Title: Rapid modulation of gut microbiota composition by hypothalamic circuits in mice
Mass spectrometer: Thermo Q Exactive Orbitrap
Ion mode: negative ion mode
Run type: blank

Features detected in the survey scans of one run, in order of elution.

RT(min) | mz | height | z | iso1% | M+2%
6.02 | 339.928 | 8.6e4 | - | - | -
6.02 | 147.031 | 7.6e4 | - | - | -
6.02 | 131.011 | 6.8e4 | - | - | -
6.02 | 161.915 | 4.2e4 | - | - | -
6.02 | 90.986 | 2.8e4 | - | - | -
6.02 | 147.016 | 2.7e4 | - | - | -
6.02 | 415.897 | 2.6e4 | - | - | -
6.02 | 350.126 | 2.6e4 | - | - | -
6.02 | 359.935 | 2.6e4 | - | - | -
6.02 | 61.991 | 2.3e4 | - | - | -
6.08 | 164.939 | 9.5e4 | - | - | -
6.08 | 146.974 | 7.3e4 | - | - | -
6.08 | 417.873 | 4.3e4 | - | - | -
6.08 | 159.966 | 4.0e4 | - | - | -
6.08 | 137.012 | 3.7e4 | - | - | -
6.08 | 181.026 | 3.1e4 | - | - | -
6.08 | 209.068 | 2.7e4 | - | - | -
6.08 | 278.964 | 2.6e4 | - | - | -
6.08 | 145.063 | 2.5e4 | - | - | -
6.08 | 158.940 | 2.5e4 | - | - | -
6.08 | 233.948 | 2.3e4 | - | - | -
6.13 | 130.931 | 1.1e5 | - | - | -
6.13 | 146.961 | 1.1e5 | - | - | -
6.13 | 170.944 | 9.2e4 | - | - | -
6.13 | 146.961 | 8.3e4 | - | - | -
6.13 | 164.995 | 5.7e4 | - | - | -
6.13 | 178.012 | 5.3e4 | - | - | -
6.13 | 137.026 | 4.4e4 | - | - | -
6.13 | 213.880 | 3.9e4 | - | - | -
6.13 | 263.891 | 3.8e4 | - | - | -
6.13 | 136.036 | 2.8e4 | - | - | -
6.13 | 62.001 | 2.7e4 | - | - | -
6.13 | 156.032 | 1.9e4 | - | - | -
6.19 | 173.966 | 6.8e4 | - | - | -
6.19 | 152.011 | 3.4e4 | - | - | -
6.19 | 118.024 | 2.9e4 | - | - | -
6.24 | 98.908 | 3.2e4 | - | - | -
6.29 | 155.011 | 4.3e4 | - | - | -
6.29 | 181.901 | 3.4e4 | - | - | -
6.29 | 121.953 | 3.3e4 | - | - | -
